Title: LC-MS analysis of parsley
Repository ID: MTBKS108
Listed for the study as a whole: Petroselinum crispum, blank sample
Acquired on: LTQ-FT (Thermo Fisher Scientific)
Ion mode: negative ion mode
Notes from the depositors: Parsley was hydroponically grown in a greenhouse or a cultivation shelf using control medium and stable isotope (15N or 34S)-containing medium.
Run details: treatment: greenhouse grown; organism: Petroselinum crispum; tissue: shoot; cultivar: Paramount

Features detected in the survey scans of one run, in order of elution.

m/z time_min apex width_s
1244.3042 48.15 2.9e4 11
931.2157 48.15 2.6e4 6
373.1871 48.15 2.3e4 13
935.4341 48.15 2.3e4 9
991.2559 48.15 1.9e4 13
1327.4311 48.15 1.8e4 11
1257.3044 48.15 1.8e4 39
473.1668 48.15 1.7e4 18
721.1258 48.19 5.1e4 13
1122.3035 48.19 5.0e4 13
545.1307 48.19 3.5e4 15
1063.2956 48.19 2.6e4 11
1123.3520 48.19 2.6e4 9
687.2505 48.19 2.1e4 9
1209.3134 48.19 1.9e4 9
526.2268 48.24 5.3e4 13
581.6167 48.24 5.2e4 21
613.9275 48.24 4.3e4 21
736.7122 48.24 3.5e4 19
480.4675 48.24 3.4e4 11
1093.3421 48.24 3.2e4 13
552.5366 48.24 3.1e4 19
850.0479 48.24 2.8e4 17
409.2904 48.24 2.1e4 11
920.8854 48.24 2.0e4 17
356.4798 48.24 1.7e4 15
465.1984 48.24 1.7e4 13
777.2246 48.28 2.6e4 15
719.1829 48.28 2.1e4 21
480.4716 48.31 2.8e4 17
442.0354 48.31 1.9e4 15
480.4850 48.34 3.0e4 11
1300.6298 48.37 3.6e4 35
1300.9643 48.37 3.0e4 27
1302.2354 48.37 2.7e4 27
581.6258 48.41 5.8e4 19
526.2344 48.41 5.4e4 16
650.0496 48.41 5.3e4 22
613.9365 48.41 4.5e4 16
480.4771 48.41 3.9e4 21
